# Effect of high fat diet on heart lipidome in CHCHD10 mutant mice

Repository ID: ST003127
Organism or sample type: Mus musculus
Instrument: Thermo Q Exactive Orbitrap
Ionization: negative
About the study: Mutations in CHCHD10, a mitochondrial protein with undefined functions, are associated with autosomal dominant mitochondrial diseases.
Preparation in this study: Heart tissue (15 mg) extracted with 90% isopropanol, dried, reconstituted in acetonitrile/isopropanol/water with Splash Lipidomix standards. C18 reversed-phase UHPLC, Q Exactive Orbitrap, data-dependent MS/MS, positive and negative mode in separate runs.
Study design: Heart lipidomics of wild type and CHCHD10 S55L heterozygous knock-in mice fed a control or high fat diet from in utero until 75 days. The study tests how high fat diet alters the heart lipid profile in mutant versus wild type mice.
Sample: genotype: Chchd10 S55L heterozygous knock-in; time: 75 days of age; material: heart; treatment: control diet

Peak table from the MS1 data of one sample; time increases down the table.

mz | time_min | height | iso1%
690.2760 | 5.57 | 4.6e4 | -
483.2730 | 5.59 | 1.9e5 | 23
546.2864 | 5.59 | 7.1e4 | 38
298.1563 | 5.59 | 4.2e4 | -
455.2685 | 5.61 | 4.3e4 | -
567.2876 | 5.63 | 4.6e5 | 30
528.2733 | 5.63 | 4.1e5 | 26
526.3152 | 5.63 | 9.9e4 | 30
407.1875 | 5.65 | 1.6e5 | 25
379.1562 | 5.65 | 4.8e4 | -
475.1748 | 5.65 | 4.4e4 | -
362.2372 | 5.67 | 2.6e5 | 19
424.1778 | 5.67 | 1.7e5 | 18
607.3391 | 5.67 | 9.5e4 | 20
665.2923 | 5.67 | 8.9e4 | 35
580.3178 | 5.67 | 4.7e4 | -
614.3467 | 5.69 | 5.5e5 | 34
801.9848 | 5.69 | 1.8e5 | 21
658.3344 | 5.69 | 1.3e5 | 36
559.3045 | 5.69 | 7.8e4 | 36
784.9947 | 5.69 | 7.3e4 | 23
682.3339 | 5.69 | 5.6e4 | -
606.3418 | 5.71 | 1.5e5 | -
235.9261 | 5.71 | 7.0e4 | -
494.1060 | 5.71 | 4.7e4 | 31
337.2057 | 5.73 | 1.4e5 | 26
522.2839 | 5.73 | 6.2e4 | -
643.3193 | 5.75 | 3.6e5 | 34
577.2765 | 5.75 | 1.8e5 | 30
504.2736 | 5.75 | 9.1e4 | 36
554.2873 | 5.75 | 8.4e4 | 28
645.2645 | 5.75 | 7.1e4 | -
594.2670 | 5.75 | 7.0e4 | -
640.3628 | 5.75 | 6.4e4 | 38
307.1951 | 5.77 | 1.4e5 | 16
551.2608 | 5.77 | 9.0e4 | -
623.3201 | 5.77 | 4.6e4 | -
593.3037 | 5.79 | 4.1e5 | 33
250.1450 | 5.79 | 8.7e4 | 17
559.3749 | 5.79 | 4.6e4 | 35
492.1094 | 5.79 | 4.3e4 | -
552.3313 | 5.79 | 4.3e4 | -
388.2530 | 5.83 | 2.0e5 | 26
417.2110 | 5.83 | 4.8e4 | 30
502.2946 | 5.87 | 2.2e5 | 33
255.2331 | 5.87 | 1.1e5 | 22
243.1966 | 5.87 | 7.1e4 | -
444.3334 | 5.87 | 7.0e4 | 27
594.2822 | 5.89 | 7.8e4 | 32
676.3062 | 5.93 | 1.2e5 | 32
530.3025 | 5.93 | 1.1e5 | 31
381.2319 | 5.93 | 1.1e5 | 24
592.3026 | 5.93 | 6.7e4 | -
558.3247 | 5.93 | 5.8e4 | 27
624.2927 | 5.93 | 4.7e4 | -
608.3189 | 5.95 | 3.7e5 | 30
480.3098 | 5.95 | 1.2e5 | -
473.2828 | 5.97 | 2.4e5 | 31
619.3195 | 5.97 | 1.6e5 | 35
489.2779 | 5.99 | 1.7e5 | 27
522.2854 | 5.99 | 1.0e5 | 24
495.2666 | 5.99 | 4.5e4 | -
616.3624 | 6.01 | 2.0e5 | 37
281.2486 | 6.01 | 1.9e5 | 22
470.3489 | 6.01 | 1.1e5 | 29
538.3364 | 6.01 | 5.7e4 | 35
409.2361 | 6.03 | 1.6e5 | 22
425.2581 | 6.03 | 8.0e4 | 22
585.3047 | 6.05 | 1.2e5 | -
554.2884 | 6.05 | 8.8e4 | 32
590.3806 | 6.07 | 6.5e4 | -
488.3591 | 6.07 | 6.1e4 | -
469.2837 | 6.07 | 5.2e4 | -
787.2999 | 6.07 | 5.0e4 | -
556.3173 | 6.09 | 4.2e5 | -
702.3212 | 6.09 | 3.9e5 | 32
618.3178 | 6.09 | 2.4e5 | -
696.3044 | 6.09 | 2.2e5 | 25
651.3250 | 6.09 | 2.2e5 | 24
1087.6931 | 6.09 | 2.1e5 | 65
650.3077 | 6.09 | 1.8e5 | -
712.2761 | 6.09 | 1.2e5 | -
299.2589 | 6.09 | 1.2e5 | 26
714.2772 | 6.09 | 1.1e5 | -
764.2919 | 6.09 | 1.1e5 | 40
770.3083 | 6.09 | 1.1e5 | -
686.3039 | 6.09 | 9.4e4 | 41
719.3122 | 6.09 | 8.0e4 | -
711.2703 | 6.09 | 7.4e4 | -
780.2635 | 6.09 | 6.4e4 | -
786.2820 | 6.09 | 5.5e4 | -
848.2527 | 6.09 | 5.3e4 | -
779.2575 | 6.09 | 5.2e4 | -
513.3103 | 6.09 | 4.4e4 | -
649.3361 | 6.11 | 4.6e4 | -
506.3247 | 6.13 | 4.6e5 | 38
1078.6687 | 6.13 | 1.9e5 | 68
699.3047 | 6.13 | 5.4e4 | -
460.2830 | 6.14 | 3.1e5 | 26
1129.6660 | 6.14 | 2.9e5 | 76
